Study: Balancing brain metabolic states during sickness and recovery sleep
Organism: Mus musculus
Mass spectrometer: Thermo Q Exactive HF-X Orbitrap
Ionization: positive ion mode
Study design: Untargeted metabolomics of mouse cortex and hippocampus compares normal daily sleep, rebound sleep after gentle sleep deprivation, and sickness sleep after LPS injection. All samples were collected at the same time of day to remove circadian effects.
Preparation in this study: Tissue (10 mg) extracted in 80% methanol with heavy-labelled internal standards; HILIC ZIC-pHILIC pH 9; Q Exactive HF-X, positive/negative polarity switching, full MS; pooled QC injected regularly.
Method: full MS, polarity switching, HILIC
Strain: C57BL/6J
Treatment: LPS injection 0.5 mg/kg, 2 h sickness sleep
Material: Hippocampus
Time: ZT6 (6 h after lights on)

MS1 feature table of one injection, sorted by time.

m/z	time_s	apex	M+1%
258.1218	517	5.4e6	-
258.0973	517	5.2e6	-
126.0250	517	2.6e6	-
259.3201	517	2.2e6	-
256.9080	517	2.1e6	-
126.0175	517	1.1e6	-
280.0920	517	1.1e6	-
446.1194	517	5.3e5	-
230.0956	520	5.0e6	-
215.0694	520	3.1e6	-
131.6363	521	3.9e6	-
94.0620	523	1.9e6	-
72.0553	525	2.5e6	-
65.7853	525	1.2e6	-
479.1392	526	4.3e6	-
264.1429	526	2.4e6	-
87.0161	526	1.4e6	-
87.0168	526	1.2e6	-
132.5189	527	4.6e6	-
87.0787	527	2.9e6	-
135.0843	527	1.6e6	-
370.0519	527	1.3e6	-
65.7858	527	1.2e6	-
87.0551	527	1.0e6	-
238.9367	527	9.5e5	-
325.1537	527	7.9e5	-
136.0616	528	5.4e6	-
695.1326	528	4.7e6	-
115.0501	528	2.4e6	-
343.1641	529	3.9e6	-
349.0667	529	2.7e6	-
261.1441	530	2.6e6	-
426.0469	530	1.5e6	-
84.0440	532	2.0e6	-
101.0597	532	8.7e5	-
110.0269	533	2.6e6	-
255.1447	533	2.0e6	-
112.9997	533	1.5e6	-
519.1781	533	1.5e6	-
309.0885	534	3.0e6	-
233.0588	535	3.9e6	-
147.0611	535	3.8e6	-
189.1232	535	2.4e6	-
130.0613	535	1.9e6	-
291.0640	535	1.8e6	-
162.0218	535	1.7e6	-
120.0654	535	1.6e6	-
428.0359	535	1.2e6	-
170.0923	535	1.2e6	-
304.1135	535	8.2e5	-
290.0800	535	7.5e5	-
123.0552	536	5.2e6	-
615.1739	536	4.5e6	28
542.0677	536	4.2e6	18
77.0212	536	3.5e6	-
77.0220	536	2.7e6	-
142.0320	536	1.3e6	-
73.7891	536	8.9e5	-
100.0214	536	8.1e5	-
524.0572	537	1.3e6	-
213.0940	537	5.8e5	-
245.0587	538	1.1e6	-
247.1663	538	6.3e5	-
146.5588	539	1.0e6	-
112.0392	539	9.2e5	-
358.1636	540	1.6e6	-
454.1595	540	1.1e6	-
147.5963	542	1.6e6	-
75.0310	542	6.1e5	-
330.0725	543	5.0e6	-
147.0829	543	2.8e6	-
147.0671	543	2.5e6	-
346.0463	543	9.3e5	-
195.0878	543	6.3e5	-
238.9372	543	5.2e5	-
169.0582	544	2.4e6	-
212.0696	544	6.2e5	-
130.0768	544	6.0e5	-
265.0232	544	5.0e5	-
130.0385	545	4.1e6	-
133.0607	545	3.8e6	-
425.0438	545	7.8e5	-
136.0636	545	7.2e5	-
85.0283	546	1.3e6	-
293.1338	546	6.2e5	-
490.1759	547	1.9e6	-
131.0338	547	1.4e6	-
190.1185	547	1.3e6	-
365.1050	547	1.2e6	-
295.1131	547	9.2e5	-
212.0887	547	6.1e5	-
351.0326	547	5.1e5	-
250.1393	547	5.0e5	-
105.0673	548	2.9e6	-
170.0423	548	2.3e6	-
360.1494	548	1.5e6	-
367.1496	548	1.3e6	-
148.0691	548	1.1e6	-
148.0498	548	9.3e5	-
141.0910	548	3.3e5	-
315.1579	549	3.4e6	-
82.0651	549	1.9e6	-
128.0706	549	1.9e6	-
68.0495	549	1.7e6	-
251.1235	549	6.9e5	-
446.1862	549	6.4e5	-
104.3799	549	5.8e5	-
256.0924	549	5.3e5	-
215.0941	549	4.6e5	-
80.0494	550	3.8e6	-
207.1338	550	1.6e6	-
768.1210	550	8.5e5	-
266.1231	550	4.4e5	-
184.0673	552	2.6e6	-
171.1378	552	4.2e5	-
220.1820	552	3.6e5	-
184.0791	553	4.8e6	-
90.0549	553	3.7e6	-
326.0216	553	3.4e6	-
87.0375	553	8.3e5	-
389.9925	553	7.2e5	-
427.1057	553	5.4e5	-
448.1347	553	4.7e5	-
103.7624	553	3.9e5	-
206.0552	554	2.0e6	-
470.1433	554	5.1e5	-
385.9883	554	4.7e5	-
106.0498	555	3.5e6	-
104.0626	555	2.1e6	-
86.0964	555	2.0e6	-
74.0236	555	1.4e6	-
395.1607	555	8.9e5	-
245.1131	555	6.5e5	-
263.0538	555	4.9e5	-
183.3486	555	4.7e5	-
119.0896	555	3.6e5	-
279.1184	556	3.9e6	14
184.8015	556	6.3e5	-
345.0715	556	5.5e5	-
222.0290	556	5.3e5	-
265.1027	556	5.2e5	-
246.9198	556	3.8e5	-
124.9998	557	3.8e6	-
423.0740	557	1.4e6	-
184.0658	557	1.3e6	-
184.0641	557	9.0e5	-
184.0583	557	7.2e5	-
123.1167	557	5.7e5	-
280.1623	557	5.4e5	-
263.0499	557	5.1e5	-
323.1081	557	4.7e5	-
310.1128	557	4.5e5	-
156.0420	557	4.2e5	-
217.1797	557	2.7e5	-
184.0684	558	5.3e6	-
116.0706	558	6.8e5	-
172.1161	558	5.0e5	-
184.0540	559	3.0e6	-
144.0655	559	2.7e6	-
351.1030	559	2.7e6	-
399.1286	559	1.7e6	-
455.0639	559	1.6e6	-
98.0600	559	7.7e5	-
358.0115	559	7.2e5	-
384.0080	559	6.0e5	-
159.0418	559	4.4e5	-
213.0946	559	4.3e5	-
313.1751	559	4.2e5	-
415.9721	559	3.2e5	-
98.0236	561	4.4e6	-
198.0524	561	2.2e6	-
135.0417	561	1.3e6	-
176.0642	561	1.1e6	-
439.1043	561	1.1e6	-
193.0820	561	9.9e5	-
320.0365	561	8.9e5	-
345.1053	561	8.9e5	-
157.0608	561	8.7e5	-
176.0654	561	8.3e5	-
646.1738	561	6.4e5	-
111.0553	561	6.0e5	-
544.4564	561	5.9e5	-
88.0325	561	5.7e5	-
464.1427	561	4.6e5	-
254.0908	561	4.5e5	-
405.0200	561	3.6e5	-
251.0871	562	4.0e6	-
70.0287	562	3.8e6	-
238.0449	562	3.7e6	-
177.0526	562	2.9e6	-
138.0582	562	2.3e6	-
176.0622	562	1.8e6	-
176.0428	562	1.6e6	-
176.0679	562	1.6e6	-
373.0849	562	1.3e6	-
158.0491	562	1.2e6	-
285.1046	562	1.0e6	-
516.4253	562	9.2e5	-
275.0523	562	8.9e5	-
158.0294	562	8.6e5	-
